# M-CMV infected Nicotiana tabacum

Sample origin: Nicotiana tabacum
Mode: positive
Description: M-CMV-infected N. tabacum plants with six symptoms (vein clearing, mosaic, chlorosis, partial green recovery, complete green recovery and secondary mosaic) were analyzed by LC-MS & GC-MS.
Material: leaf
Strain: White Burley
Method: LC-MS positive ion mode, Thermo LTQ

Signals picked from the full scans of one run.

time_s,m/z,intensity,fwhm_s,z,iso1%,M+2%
190,340.2,2.9e4,2,-,-,-
190,553.0,2.5e4,2,-,-,-
190,356.1,2.0e4,2,-,-,-
190,272.2,1.8e4,2,-,-,-
190,345.4,1.5e4,4,-,-,-
190,437.4,1.4e4,5,-,-,-
190,432.2,5.3e4,2,1,17,-
190,552.4,1.6e4,3,-,-,-
190,405.4,1.5e4,2,-,-,-
190,310.2,1.4e4,8,-,-,-
190,226.1,1.4e4,11,-,-,-
191,176.1,3.7e4,2,-,-,-
191,224.1,2.2e4,11,-,-,-
191,366.2,1.9e4,2,-,-,-
191,371.4,1.9e4,2,-,-,-
191,400.3,2.8e4,2,-,-,-
191,323.3,1.9e4,2,-,-,-
192,193.1,4.1e4,3,-,-,-
192,554.2,3.6e4,2,1,23,17
192,260.3,1.7e4,3,-,-,-
192,309.6,1.4e4,4,-,-,-
192,308.5,1.3e4,3,-,-,-
192,625.3,1.3e4,4,-,-,-
192,710.5,2.0e4,2,1,31,-
192,332.3,1.6e4,2,-,-,-
192,512.4,1.3e4,2,-,-,-
193,448.8,7.4e4,3,-,-,-
193,517.1,2.2e4,3,-,-,-
193,286.4,2.2e4,3,-,-,-
193,262.2,1.9e4,4,-,-,-
193,511.0,1.9e4,2,-,-,-
193,431.7,1.7e4,5,-,-,-
193,248.1,1.5e4,8,-,-,-
193,318.3,1.5e4,4,-,-,-
193,704.2,6.4e4,2,1,22,8
193,156.1,3.2e4,2,-,-,-
193,348.3,2.6e4,2,-,-,-
193,299.2,2.5e4,2,-,-,-
193,418.1,2.5e4,2,1,25,-
193,538.1,2.3e4,2,-,-,-
193,786.2,2.1e4,2,-,-,-
193,276.1,1.9e4,2,-,-,-
193,313.4,1.9e4,2,-,-,-
193,277.1,1.3e4,2,-,-,-
194,511.7,2.8e4,3,-,-,-
194,298.1,1.7e4,3,-,-,-
194,471.6,1.3e4,5,-,-,-
194,448.5,3.9e4,3,-,-,-
194,378.3,1.7e4,3,-,-,-
194,379.2,1.7e4,5,-,-,-
195,700.2,2.4e4,1,1,34,-
195,359.4,1.4e4,3,-,-,-
195,86.3,2.7e4,11,-,-,-
195,347.4,2.6e4,4,-,-,-
195,155.1,1.7e4,40,-,-,-
195,397.2,1.6e4,2,1,23,-
195,487.2,1.3e4,6,-,-,-
195,473.5,1.3e4,3,-,-,-
195,434.3,1.9e4,5,-,-,-
195,497.5,1.5e4,3,-,-,-
195,293.1,1.5e4,3,-,-,-
195,492.2,1.5e4,2,-,-,-
195,518.9,1.5e4,8,-,-,-
196,231.2,3.3e4,2,-,-,-
196,423.3,3.3e4,4,1,30,-
196,604.0,2.0e4,3,1,48,-
196,519.8,1.6e4,3,-,-,-
196,249.2,1.5e4,7,-,-,-
196,350.2,1.5e4,5,-,-,-
196,518.3,1.3e4,5,-,-,-
196,172.1,6.7e4,3,-,-,-
196,630.7,3.1e4,3,-,-,-
196,945.5,1.5e4,3,-,-,-
196,615.2,1.3e4,2,-,-,-
197,520.4,7.3e4,2,1,35,-
197,226.2,2.7e4,5,-,-,-
197,503.5,1.3e4,3,-,-,-
197,295.3,3.8e4,5,-,-,-
197,540.2,2.9e4,2,1,27,18
197,257.0,2.7e4,4,-,-,-
197,273.2,2.1e4,3,-,-,-
197,297.2,1.4e4,5,-,-,-
197,240.1,5.0e4,2,-,-,-
197,438.3,1.6e4,4,-,-,-
197,346.6,1.3e4,3,-,-,-
198,159.1,7.5e4,2,-,-,-
198,218.9,6.7e4,2,-,-,-
198,105.1,4.7e4,12,-,-,-
198,481.3,4.2e4,2,1,25,-
198,458.4,1.7e4,2,-,-,-
198,250.1,1.4e4,4,-,-,-
199,462.2,3.4e4,2,-,-,-
199,207.2,1.8e4,5,-,-,-
199,316.2,1.8e4,5,-,-,-
199,464.7,1.6e4,4,-,-,-
199,377.9,1.4e4,2,-,-,-
199,380.3,1.3e4,4,-,-,-
199,242.1,5.4e4,3,1,24,-
199,247.2,3.8e4,3,-,-,-
199,374.2,3.0e4,2,-,-,-
